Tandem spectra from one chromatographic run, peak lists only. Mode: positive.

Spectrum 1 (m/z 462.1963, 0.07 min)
99.044 20
111.044 18
129.056 9
155.070 100
156.076 13
173.083 12
215.091 25
243.126 6
431.191 48
432.202 13

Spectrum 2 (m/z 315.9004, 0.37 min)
154.943 28
172.952 83
190.965 26
214.962 42
236.940 69
252.918 62
254.956 100
256.909 33
270.930 42
274.918 23

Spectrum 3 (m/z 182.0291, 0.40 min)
113.964 37
116.966 14
122.060 12
130.982 19
131.974 17
136.076 14
144.997 14
159.013 100
160.013 11
165.066 16

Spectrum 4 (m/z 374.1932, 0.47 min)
149.071 90
150.077 7
166.097 100
167.084 7
167.103 11
167.120 6
192.077 58
193.083 9
209.103 47
210.127 6

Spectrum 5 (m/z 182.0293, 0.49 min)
113.964 100
116.966 20
122.060 13
123.092 14
130.982 25
131.974 47
141.959 17
144.997 15
159.013 100
159.969 21

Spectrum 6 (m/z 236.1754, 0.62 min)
88.076 22
149.071 31
155.072 31
163.028 15
183.912 20
201.922 20
203.939 17
207.136 100
213.923 86
236.175 57

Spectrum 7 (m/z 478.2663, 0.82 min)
123.093 100
124.096 5
127.891 5
155.071 15
192.079 10
217.109 6
231.089 23
271.156 51
284.959 6
289.044 7

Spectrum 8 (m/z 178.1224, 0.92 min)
91.056 15
119.049 45
123.092 19
149.071 7
154.941 12
155.977 5
163.050 11
172.952 43
174.985 15
178.125 100

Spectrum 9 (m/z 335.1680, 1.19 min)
89.922 1
180.104 1
335.168 100

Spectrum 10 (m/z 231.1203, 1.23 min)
84.961 2
87.045 1
171.066 3
188.081 1
192.914 1
208.959 2
210.923 1
214.059 5
231.124 100

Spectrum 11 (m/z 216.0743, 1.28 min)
83.050 15
89.060 7
101.060 11
111.044 51
129.055 18
155.070 100
173.081 63
194.943 30
199.096 8
216.074 50

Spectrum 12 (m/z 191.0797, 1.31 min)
101.060 23
111.044 21
116.966 50
139.982 65
149.071 56
155.070 21
167.977 100
173.081 49
175.089 16
191.082 23

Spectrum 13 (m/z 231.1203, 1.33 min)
84.961 2
87.045 1
155.072 1
171.056 1
171.067 3
192.912 1
208.961 2
210.924 1
214.062 2
231.124 100

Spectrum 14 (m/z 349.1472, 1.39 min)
111.045 2
130.159 17
140.069 2
155.072 7
173.082 2
217.111 3
284.025 2
308.956 2
325.883 2
349.147 100

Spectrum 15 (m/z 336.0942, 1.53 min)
130.161 100
281.168 48

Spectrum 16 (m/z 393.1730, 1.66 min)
83.895 1
118.965 1
140.069 2
149.023 17
150.027 10
151.030 1
155.071 2
349.153 1
393.173 100

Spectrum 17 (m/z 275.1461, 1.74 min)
149.073 1
275.146 100

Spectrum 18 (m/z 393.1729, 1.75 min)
140.070 7
149.023 14
150.027 8
151.030 1
155.071 1
250.945 1
271.734 1
321.377 1
332.880 1
393.172 100

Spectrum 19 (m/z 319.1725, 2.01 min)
319.172 100

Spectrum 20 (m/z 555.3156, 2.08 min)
145.074 14
189.066 8
289.121 6
289.152 100
290.155 23

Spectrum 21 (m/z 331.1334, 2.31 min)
111.045 2
123.093 2
124.077 6
140.072 2
192.079 2
273.068 3
299.110 100
300.113 18
308.902 2

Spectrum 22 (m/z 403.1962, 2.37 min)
89.060 81
103.076 100
104.079 10
123.092 7
133.086 53
147.101 34
149.071 7
177.112 14
385.243 15
386.246 7

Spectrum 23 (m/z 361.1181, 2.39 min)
163.028 5
174.000 8
187.977 5
234.953 5
251.080 9
258.018 5
288.029 100
289.032 11
301.059 9
306.039 15

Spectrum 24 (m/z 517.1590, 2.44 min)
229.038 3
273.064 3
301.059 100
302.062 15
319.070 31
320.073 4

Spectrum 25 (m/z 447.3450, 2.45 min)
89.061 5
103.076 6
151.089 5
229.042 5
273.068 4
301.013 3
301.027 4
301.059 100
302.068 5
319.070 35

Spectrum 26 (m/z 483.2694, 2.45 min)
83.086 20
121.076 3
123.092 2
149.071 13
167.081 100
168.085 10
193.097 3
249.159 12
250.163 2

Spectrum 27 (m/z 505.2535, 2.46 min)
89.060 3
133.088 2
145.073 4
239.089 100
240.092 12
289.152 23
290.155 5
291.030 9
309.041 20

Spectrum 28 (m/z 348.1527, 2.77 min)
157.084 3
175.045 5
188.079 24
189.083 2
214.058 4
232.069 46
233.072 6
331.126 2
348.153 100

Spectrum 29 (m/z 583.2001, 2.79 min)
193.097 2
303.095 100
304.098 17

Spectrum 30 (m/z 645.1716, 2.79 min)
119.002 7
145.017 7
163.028 58
181.038 13
191.022 92
192.026 6
209.033 14
365.065 100
366.068 19
383.076 16

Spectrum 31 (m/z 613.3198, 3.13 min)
612.328 4
613.319 100

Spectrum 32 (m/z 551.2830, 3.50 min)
282.122 2
551.283 100

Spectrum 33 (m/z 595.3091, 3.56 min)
594.307 3
595.309 100

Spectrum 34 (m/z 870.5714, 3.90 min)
87.045 5
89.060 19
103.076 100
104.079 5
117.091 6
133.086 12
147.101 38
148.105 3
177.115 4
219.076 21

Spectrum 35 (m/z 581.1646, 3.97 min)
155.070 14
163.028 23
251.080 100
252.083 10
255.054 8
259.107 10
273.064 23
361.116 64
362.120 11
581.167 18

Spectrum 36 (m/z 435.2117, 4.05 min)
83.050 11
111.044 22
155.070 100
156.073 62
157.075 13
173.081 20
174.084 13
217.107 11
218.110 10
435.212 13

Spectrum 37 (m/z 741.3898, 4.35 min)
89.060 24
111.044 19
133.086 11
137.060 8
155.070 100
156.074 10
173.081 36
217.107 25
261.133 11
389.180 9

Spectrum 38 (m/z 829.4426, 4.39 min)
89.060 29
111.044 17
133.086 14
137.060 8
155.070 100
156.073 8
173.081 37
217.107 25
261.133 13
389.180 8

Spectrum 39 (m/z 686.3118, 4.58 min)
111.044 17
155.070 100
173.081 41
217.107 48
219.076 69
261.133 21
389.180 23
433.206 14
669.286 22
670.289 11

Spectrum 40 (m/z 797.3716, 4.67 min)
111.044 21
155.070 100
156.074 11
173.081 28
193.097 16
217.107 22
231.112 11
259.107 42
303.133 11
797.369 11

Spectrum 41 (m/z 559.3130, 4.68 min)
83.086 7
123.092 16
149.071 19
155.070 5
167.081 100
168.085 10
315.145 5
359.135 41
360.138 9
441.213 7

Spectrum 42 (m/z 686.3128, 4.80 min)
111.044 17
155.070 100
173.081 41
217.107 50
219.076 72
261.133 24
389.180 27
433.207 13
435.175 12
669.286 19

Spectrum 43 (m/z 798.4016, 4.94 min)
83.050 7
111.044 18
155.070 100
156.073 11
173.081 33
217.107 27
259.107 16
261.133 7
433.206 6
781.384 8

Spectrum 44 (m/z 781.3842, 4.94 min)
83.050 7
89.060 7
111.044 16
155.070 100
156.073 10
173.081 34
217.107 28
261.133 6
389.180 6
433.206 5

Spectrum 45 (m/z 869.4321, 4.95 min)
83.050 8
89.060 12
111.044 18
137.060 6
155.070 100
156.073 9
173.081 34
217.107 26
261.133 8
433.206 6

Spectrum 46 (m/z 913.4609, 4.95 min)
83.050 8
89.060 14
111.044 18
133.086 6
137.060 6
155.070 100
156.073 8
173.081 33
217.107 25
261.133 9

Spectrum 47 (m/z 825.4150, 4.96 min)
83.050 7
89.060 10
111.044 17
155.070 100
156.074 9
173.081 34
217.107 28
261.133 8
389.180 5
433.206 6

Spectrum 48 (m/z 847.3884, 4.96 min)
155.070 2
200.237 47
201.241 2
847.393 100

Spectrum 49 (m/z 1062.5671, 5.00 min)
89.060 19
111.044 18
133.086 9
137.060 9
155.070 100
156.073 8
173.081 37
199.096 7
217.107 27
261.133 11

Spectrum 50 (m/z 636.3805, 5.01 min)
89.060 8
103.076 100
104.079 5
147.047 14
147.101 27
155.070 11
173.081 5
191.073 6
207.087 5
251.113 5

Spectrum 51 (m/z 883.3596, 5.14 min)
83.050 3
111.044 7
155.070 44
173.081 17
217.107 15
219.076 14
261.133 3
389.181 5
433.208 6
883.357 100

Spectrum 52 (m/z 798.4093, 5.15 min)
111.044 16
155.070 100
156.073 10
173.081 31
217.107 30
261.133 14
389.180 7
433.207 17
649.306 10
693.332 14

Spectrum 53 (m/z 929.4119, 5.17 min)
111.044 19
155.070 100
156.074 8
173.081 30
217.107 39
219.076 43
261.133 9
389.180 7
433.206 18
649.306 7

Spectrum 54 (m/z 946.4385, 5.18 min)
111.044 18
155.070 100
156.073 9
173.081 29
217.107 38
219.076 45
261.133 8
281.113 6
433.206 16
649.306 7

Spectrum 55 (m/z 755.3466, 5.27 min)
89.060 3
111.044 6
155.070 33
156.076 3
173.081 12
217.107 16
261.133 4
433.207 9
649.306 3
755.345 100

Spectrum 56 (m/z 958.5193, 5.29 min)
83.050 8
89.060 15
111.044 28
123.081 13
129.055 11
155.070 100
173.081 63
217.107 31
261.133 8
633.311 13

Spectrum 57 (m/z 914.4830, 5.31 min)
89.060 13
111.044 25
129.055 12
155.070 100
156.074 8
173.081 54
187.096 11
217.107 31
261.133 11
433.207 10

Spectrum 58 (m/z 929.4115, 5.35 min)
111.044 19
155.070 100
156.073 8
173.081 29
217.107 37
219.076 45
261.133 7
281.113 6
325.139 6
433.207 16

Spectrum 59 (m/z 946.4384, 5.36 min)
111.044 20
155.070 100
156.074 8
173.081 30
217.107 37
219.076 47
261.133 9
281.113 8
433.206 18
649.306 7

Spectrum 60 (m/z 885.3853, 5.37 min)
83.050 7
111.044 18
155.070 100
156.073 9
173.081 33
217.107 34
219.076 45
261.133 8
389.180 10
433.206 10

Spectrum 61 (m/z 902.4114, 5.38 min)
111.044 16
155.070 100
156.074 9
173.081 35
217.107 40
219.076 49
261.133 11
281.113 7
389.180 13
433.206 14

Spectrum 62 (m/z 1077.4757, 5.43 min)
111.044 22
149.071 30
155.070 100
173.081 28
193.097 27
217.107 31
219.076 34
259.107 30
365.170 17
433.206 10

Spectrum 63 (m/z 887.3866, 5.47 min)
155.070 1
887.387 100

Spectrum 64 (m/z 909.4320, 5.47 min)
83.050 7
111.044 17
127.075 5
155.070 100
156.073 9
173.081 25
217.107 21
261.133 5
389.180 5
433.206 5

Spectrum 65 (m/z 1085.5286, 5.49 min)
83.050 8
89.060 9
111.044 17
155.070 100
156.073 8
173.081 30
217.107 24
261.133 7
389.180 6
433.206 6

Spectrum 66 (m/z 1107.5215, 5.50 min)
83.050 1
111.045 2
155.070 7
156.075 1
173.083 3
200.237 5
217.110 1
242.284 6
243.290 1
1107.518 100

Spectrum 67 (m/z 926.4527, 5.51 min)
83.050 6
111.044 15
155.070 100
156.073 9
173.081 26
217.107 23
261.133 5
389.180 5
433.206 6
909.431 8

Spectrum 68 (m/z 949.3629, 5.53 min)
130.159 16
155.070 34
163.028 27
251.080 100
252.083 9
255.054 10
273.064 42
291.075 9
361.117 33
949.357 31

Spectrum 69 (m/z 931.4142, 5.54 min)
111.044 4
155.070 21
156.073 4
173.081 6
174.086 2
217.107 7
218.114 2
219.076 5
433.214 2
931.413 100

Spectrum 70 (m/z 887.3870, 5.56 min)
155.070 1
887.387 100

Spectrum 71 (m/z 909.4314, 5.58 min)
83.050 7
111.044 18
127.075 5
155.070 100
156.073 9
173.081 26
217.107 22
261.133 5
389.180 6
433.207 9

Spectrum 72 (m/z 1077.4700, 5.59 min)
111.044 22
149.071 30
155.070 100
173.081 25
193.097 25
217.107 30
219.076 34
259.107 33
365.170 18
433.206 9

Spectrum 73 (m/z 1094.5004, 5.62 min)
111.044 23
149.071 32
155.070 100
173.081 29
193.097 25
217.107 33
219.076 35
259.107 36
365.170 18
433.207 11

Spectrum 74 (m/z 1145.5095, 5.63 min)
83.050 7
111.044 18
155.070 100
156.074 7
173.081 25
217.107 30
219.076 35
261.133 6
389.180 5
433.206 12

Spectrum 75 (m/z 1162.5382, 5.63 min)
83.050 7
111.044 17
155.070 100
156.073 8
173.081 27
217.107 29
219.076 37
261.133 6
433.206 12
649.307 5

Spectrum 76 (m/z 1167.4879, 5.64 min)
111.045 2
155.070 15
156.076 3
173.083 3
217.111 3
219.079 3
591.955 3
898.522 2
1123.523 3
1167.493 100

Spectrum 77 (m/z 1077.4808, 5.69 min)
111.044 26
149.071 30
155.070 100
173.081 28
193.097 27
217.107 33
219.076 37
259.107 40
323.114 13
365.170 18

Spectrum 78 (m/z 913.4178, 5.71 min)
111.044 25
129.055 11
155.070 100
156.073 9
173.081 46
217.107 41
219.076 39
261.134 7
417.211 8
433.207 11

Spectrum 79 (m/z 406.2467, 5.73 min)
85.065 5
111.044 6
129.091 55
155.070 100
156.074 9
173.081 7
217.107 12
345.190 49
346.194 12
389.180 12

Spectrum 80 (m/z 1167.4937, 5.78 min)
83.050 1
111.045 1
155.072 8
156.076 3
173.083 2
217.108 1
219.079 3
1123.519 2
1124.509 1
1167.493 100

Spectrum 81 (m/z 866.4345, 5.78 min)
83.050 6
111.044 23
129.055 7
155.070 100
156.073 10
173.081 42
217.107 29
389.180 9
849.410 12
850.413 7

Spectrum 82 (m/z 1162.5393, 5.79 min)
83.050 6
111.044 18
155.070 100
156.073 8
173.081 26
217.107 32
219.076 39
261.133 8
433.206 14
649.306 6

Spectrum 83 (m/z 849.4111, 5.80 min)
83.050 7
111.044 25
129.055 8
155.070 100
156.073 8
173.081 45
217.107 29
389.180 11
433.206 5
849.410 5

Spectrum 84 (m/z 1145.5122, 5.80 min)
83.050 7
111.044 18
155.070 100
156.073 8
173.081 27
217.107 31
219.076 38
261.133 6
325.139 5
433.206 12

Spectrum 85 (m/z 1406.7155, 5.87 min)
83.050 7
89.060 9
111.044 17
137.060 6
155.070 100
156.073 7
173.081 29
199.096 5
217.107 21
261.133 7

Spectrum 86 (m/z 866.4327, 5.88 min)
83.050 7
111.044 20
129.055 6
155.070 100
156.073 12
173.081 32
217.107 26
389.180 7
433.207 6
849.410 7

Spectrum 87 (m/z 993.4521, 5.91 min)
83.050 8
111.044 19
127.075 5
129.055 5
155.070 100
156.073 8
173.081 39
217.107 24
345.154 3
389.180 10

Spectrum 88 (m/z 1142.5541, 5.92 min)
83.050 7
111.044 16
127.075 5
155.070 100
156.073 8
173.081 24
217.107 20
261.133 4
389.180 4
433.206 5

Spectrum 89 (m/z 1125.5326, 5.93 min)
83.050 7
111.044 16
127.075 5
155.070 100
156.073 7
173.081 24
217.107 20
261.133 5
389.180 5
433.206 5

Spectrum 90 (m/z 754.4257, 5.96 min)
89.060 14
103.076 100
111.044 14
147.101 28
155.070 74
173.081 20
195.050 30
217.107 21
221.066 9
225.043 14

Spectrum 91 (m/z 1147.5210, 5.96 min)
83.050 8
89.061 4
111.046 15
155.070 87
156.076 15
173.081 24
217.107 27
219.080 11
433.209 6
1147.514 100

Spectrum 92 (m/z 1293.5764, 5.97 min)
111.044 25
149.071 29
155.070 100
173.081 26
193.097 21
217.107 29
219.076 32
259.108 32
365.170 15
433.207 10

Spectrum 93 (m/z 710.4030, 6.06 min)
89.060 24
103.076 100
133.086 19
147.047 11
147.102 31
155.070 33
173.081 11
341.217 16
397.212 37
398.215 11

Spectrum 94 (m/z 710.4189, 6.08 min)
89.060 46
103.076 100
133.086 35
147.101 37
155.070 29
173.081 10
219.076 16
341.216 37
397.212 77
398.215 23

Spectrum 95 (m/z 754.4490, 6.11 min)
89.060 29
103.076 54
111.044 22
133.086 21
149.071 20
155.070 100
173.081 28
217.107 25
219.076 26
397.212 50

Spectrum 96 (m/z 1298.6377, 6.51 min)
83.050 7
111.044 20
127.075 4
129.055 7
155.070 100
156.074 8
173.081 31
217.107 22
389.180 5
433.207 4

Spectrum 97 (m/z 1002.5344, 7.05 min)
89.060 11
103.076 98
147.047 7
147.101 18
155.070 10
283.030 22
285.009 30
286.010 8
297.046 100
298.046 27

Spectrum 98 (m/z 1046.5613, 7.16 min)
89.060 10
103.076 100
147.047 8
147.101 23
155.070 14
283.030 23
285.009 29
297.046 91
298.046 21
299.043 7

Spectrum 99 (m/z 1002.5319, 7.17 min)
89.060 10
103.076 99
147.101 21
155.070 14
268.978 8
283.030 25
285.009 31
286.010 7
297.046 100
298.046 26

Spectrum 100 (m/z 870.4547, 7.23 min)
89.060 8
103.076 77
147.101 15
155.070 7
283.030 18
285.009 19
297.046 100
298.046 27
299.043 8
301.041 6

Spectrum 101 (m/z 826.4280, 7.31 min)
89.060 11
103.076 78
133.086 6
147.102 14
283.030 17
285.009 18
297.046 100
298.046 29
299.043 10
301.041 5

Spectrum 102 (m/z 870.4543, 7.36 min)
89.060 9
103.076 82
147.101 17
155.070 31
173.081 8
283.030 20
285.009 19
297.046 100
298.046 29
299.043 8

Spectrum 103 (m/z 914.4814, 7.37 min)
89.060 13
103.076 98
133.086 7
147.047 8
147.101 20
155.070 7
283.030 19
285.009 21
297.046 100
298.046 25

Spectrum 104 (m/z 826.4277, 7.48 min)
89.060 14
103.076 100
133.086 8
147.047 7
147.101 19
283.030 17
285.009 16
297.046 100
298.046 27
299.043 9

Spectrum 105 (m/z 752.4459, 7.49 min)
89.060 12
103.076 100
133.086 7
147.047 10
147.101 29
207.087 5
221.084 7
239.095 30
240.095 7
752.445 7

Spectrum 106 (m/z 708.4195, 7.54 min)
89.060 10
103.076 100
104.079 5
133.086 5
147.047 12
147.101 24
221.084 6
239.095 27
240.095 7
708.420 7

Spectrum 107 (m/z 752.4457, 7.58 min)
89.060 12
103.076 100
133.086 7
147.047 11
147.101 30
207.086 5
221.084 7
239.095 30
240.095 7
752.446 7

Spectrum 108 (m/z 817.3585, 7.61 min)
89.060 11
91.058 5
95.016 5
103.076 68
133.086 6
147.047 7
147.101 14
301.059 5
303.057 6
817.366 100

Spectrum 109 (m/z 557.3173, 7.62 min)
89.060 8
95.016 9
103.076 100
104.079 6
147.047 18
147.101 13
167.055 4
181.071 7
191.073 4
207.086 5

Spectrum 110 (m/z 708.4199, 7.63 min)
89.060 9
103.076 100
133.086 6
147.047 12
147.101 24
207.086 6
221.084 6
239.095 26
240.096 6
708.420 7

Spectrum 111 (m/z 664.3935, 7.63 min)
89.060 8
103.076 100
147.047 13
147.101 24
207.087 7
221.084 6
239.095 26
240.095 6
251.113 6
664.393 7

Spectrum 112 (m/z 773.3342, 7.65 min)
89.060 6
95.016 3
103.076 33
133.086 3
147.047 3
147.101 7
301.059 4
302.060 5
303.057 6
773.340 100

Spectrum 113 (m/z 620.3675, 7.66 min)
89.060 6
103.076 100
104.079 6
147.047 11
147.102 27
181.071 5
207.087 9
239.095 21
251.113 9
620.367 6

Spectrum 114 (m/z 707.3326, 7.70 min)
89.060 13
103.076 60
133.086 8
147.101 15
239.095 18
281.050 8
283.029 6
299.061 100
300.062 29
301.059 9

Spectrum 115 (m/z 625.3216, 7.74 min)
89.060 3
91.058 1
95.016 2
103.076 17
133.086 2
147.047 3
147.101 4
225.043 1
359.028 1
625.322 100

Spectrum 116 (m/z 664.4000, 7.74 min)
89.060 17
103.076 100
133.086 10
147.047 10
147.101 24
239.095 36
240.095 8
299.061 55
300.062 46
301.059 31

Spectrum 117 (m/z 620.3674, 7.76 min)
89.060 7
103.076 100
147.047 10
147.101 24
181.071 5
207.087 9
239.095 22
240.095 5
251.112 8
620.367 6

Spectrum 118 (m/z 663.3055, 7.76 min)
89.060 12
103.076 55
133.086 6
147.101 13
239.095 23
281.050 7
283.029 7
299.061 100
300.062 29
301.059 11

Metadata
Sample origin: Homo sapiens
MS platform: Q Exactive
Preparation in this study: Swab extracts analysed by C18 reversed-phase UHPLC on a Q Exactive, positive polarity, data-dependent MS/MS.
Study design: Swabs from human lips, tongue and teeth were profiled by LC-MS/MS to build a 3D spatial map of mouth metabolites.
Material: mouth swab
Method: C18 RP-UHPLC, Q Exactive, positive mode
Data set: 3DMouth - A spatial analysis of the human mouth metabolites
